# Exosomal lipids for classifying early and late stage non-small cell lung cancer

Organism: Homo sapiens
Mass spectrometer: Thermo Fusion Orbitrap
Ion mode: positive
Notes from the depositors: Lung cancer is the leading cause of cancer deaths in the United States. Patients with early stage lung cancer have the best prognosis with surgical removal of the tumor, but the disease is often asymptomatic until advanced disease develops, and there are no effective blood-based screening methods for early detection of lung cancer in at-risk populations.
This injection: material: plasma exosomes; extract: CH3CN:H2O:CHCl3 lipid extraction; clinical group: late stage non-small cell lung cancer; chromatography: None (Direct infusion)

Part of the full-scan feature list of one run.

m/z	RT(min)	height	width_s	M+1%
614.442	7.14	2.2e5	59	-
894.754	7.14	1.9e5	65	-
362.799	7.32	2.3e5	134	-
605.373	7.32	1.8e5	38	-
813.684	7.41	2.1e6	102	-
518.322	7.41	1.1e6	54	-
1195.821	7.41	1.8e5	54	-
877.805	7.50	3.3e6	134	-
417.218	7.50	3.7e5	59	-
777.483	7.50	2.0e5	285	-
556.367	7.50	1.9e5	65	-
802.556	7.50	1.8e5	156	-
503.324	7.59	1.1e6	27	-
389.257	7.68	5.9e5	54	-
464.143	7.68	2.0e5	91	-
932.726	7.77	1.3e6	22	-
708.512	7.77	3.1e5	43	-
770.606	7.77	2.8e5	194	-
986.926	7.77	2.4e5	226	-
658.468	7.77	2.4e5	91	-
463.801	7.77	2.2e5	140	-
649.384	7.77	2.1e5	38	-
318.218	7.86	2.2e5	43	-
491.796	7.95	2.4e5	172	-
823.640	7.95	1.9e5	129	-
518.322	8.04	1.1e6	38	-
294.206	8.04	1.5e5	43	-
420.277	8.13	1.8e5	32	-
763.596	8.13	1.7e5	65	-
417.218	8.22	3.8e5	59	-
293.191	8.22	2.1e5	48	-
389.257	8.31	6.1e5	22	-
161.096	8.31	2.4e5	151	-
459.270	8.31	1.9e5	75	-
518.322	8.40	9.9e5	32	-
549.304	8.40	2.3e5	70	-
666.464	8.40	2.1e5	32	-
848.653	8.40	1.9e5	108	-
301.205	8.49	2.0e5	177	-
813.684	8.58	2.1e6	43	-
350.207	8.58	2.3e5	91	-
371.358	8.58	2.1e5	86	-
879.820	8.67	3.9e5	65	-
372.220	8.67	3.2e5	91	-
565.567	8.67	2.4e5	22	-
450.771	8.67	2.2e5	75	-
310.310	8.67	1.9e5	38	-
430.389	8.67	1.9e5	102	-
569.460	8.76	5.9e5	75	-
556.367	8.76	2.6e5	43	-
361.241	8.76	2.3e5	124	-
469.327	8.76	2.1e5	48	-
484.436	8.76	1.9e5	22	-
363.261	8.76	1.9e5	59	-
599.397	8.85	2.4e5	333	-
1195.821	8.85	1.9e5	75	-
673.581	8.94	2.2e5	344	-
429.260	8.94	2.1e5	48	-
750.559	9.02	4.5e6	22	51
764.574	9.02	4.0e6	22	49
932.726	9.02	1.6e6	22	70
736.543	9.02	1.2e6	22	-
736.433	9.02	4.8e5	27	-
779.593	9.02	3.6e5	118	-
696.438	9.02	3.3e5	54	-
757.448	9.02	3.3e5	48	-
318.218	9.02	2.9e5	59	-
649.384	9.02	2.8e5	97	-
613.369	9.02	2.7e5	48	-
890.715	9.02	2.6e5	129	-
670.510	9.02	2.6e5	70	-
769.557	9.02	1.9e5	48	-
419.316	9.02	1.9e5	75	-
389.257	9.11	7.6e5	75	-
879.818	9.11	3.6e5	48	-
802.556	9.11	1.9e5	70	-
544.340	9.20	1.0e6	113	-
301.205	9.38	2.2e5	43	-
927.820	9.38	2.1e5	32	-
848.653	9.38	1.9e5	54	-
724.507	9.38	1.9e5	124	-
518.322	9.47	1.2e6	27	-
526.361	9.47	2.8e5	210	-
671.471	9.47	2.0e5	38	-
790.743	9.47	1.9e5	38	-
848.770	9.56	2.8e6	151	-
813.684	9.56	2.3e6	65	-
838.632	9.56	2.8e5	124	-
814.632	9.56	2.0e5	124	-
905.594	9.56	2.0e5	43	-
701.409	9.65	2.3e5	65	-
796.739	9.65	2.2e5	102	-
318.218	9.74	2.3e5	65	-
281.138	9.74	2.0e5	59	-
503.325	9.83	1.3e6	38	-
544.340	9.83	1.0e6	54	-
255.159	9.83	2.0e5	32	-
813.684	10.28	2.1e6	38	-
